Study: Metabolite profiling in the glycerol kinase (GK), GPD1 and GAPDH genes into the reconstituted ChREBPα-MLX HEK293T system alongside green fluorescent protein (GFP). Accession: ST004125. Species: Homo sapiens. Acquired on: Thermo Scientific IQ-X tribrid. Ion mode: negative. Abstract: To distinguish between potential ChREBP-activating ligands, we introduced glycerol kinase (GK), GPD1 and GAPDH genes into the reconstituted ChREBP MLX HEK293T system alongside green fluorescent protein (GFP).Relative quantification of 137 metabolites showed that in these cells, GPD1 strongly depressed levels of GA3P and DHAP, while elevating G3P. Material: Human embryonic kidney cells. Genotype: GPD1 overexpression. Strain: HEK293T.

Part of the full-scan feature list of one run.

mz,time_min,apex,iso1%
74.994,17.80,2.0e4,-
239.140,17.83,3.6e4,14
117.019,17.88,2.6e4,-
122.967,17.88,2.6e4,-
80.965,17.91,7.5e4,-
113.036,17.91,2.0e4,-
131.035,17.91,1.6e4,-
134.047,17.94,1.4e5,6
237.124,17.94,6.2e4,-
75.009,17.94,3.3e4,-
154.947,17.94,2.7e4,-
123.045,17.94,2.5e4,-
94.030,17.94,2.1e4,-
170.997,17.94,2.0e4,-
128.035,17.96,2.1e5,-
118.051,17.96,1.3e5,-
112.985,17.96,9.9e4,3
172.958,17.96,9.6e4,-
101.024,17.96,8.2e4,6
87.009,17.96,6.9e4,-
126.905,17.96,5.1e4,-
169.098,17.96,4.8e4,11
142.051,17.96,4.1e4,-
161.045,17.96,3.5e4,-
129.056,17.96,2.5e4,-
147.030,17.96,2.2e4,-
143.035,17.96,1.5e4,-
125.035,17.96,1.4e4,-
171.139,17.96,1.3e4,-
98.025,17.99,1.2e5,-
126.031,17.99,5.4e4,5
165.019,17.99,5.0e4,-
166.054,17.99,4.9e4,-
124.040,17.99,3.8e4,-
90.971,17.99,2.9e4,-
122.025,17.99,2.8e4,9
89.028,17.99,2.5e4,-
208.934,17.99,1.5e4,-
308.186,17.99,1.5e4,-
157.123,17.99,1.4e4,-
232.924,17.99,1.2e4,-
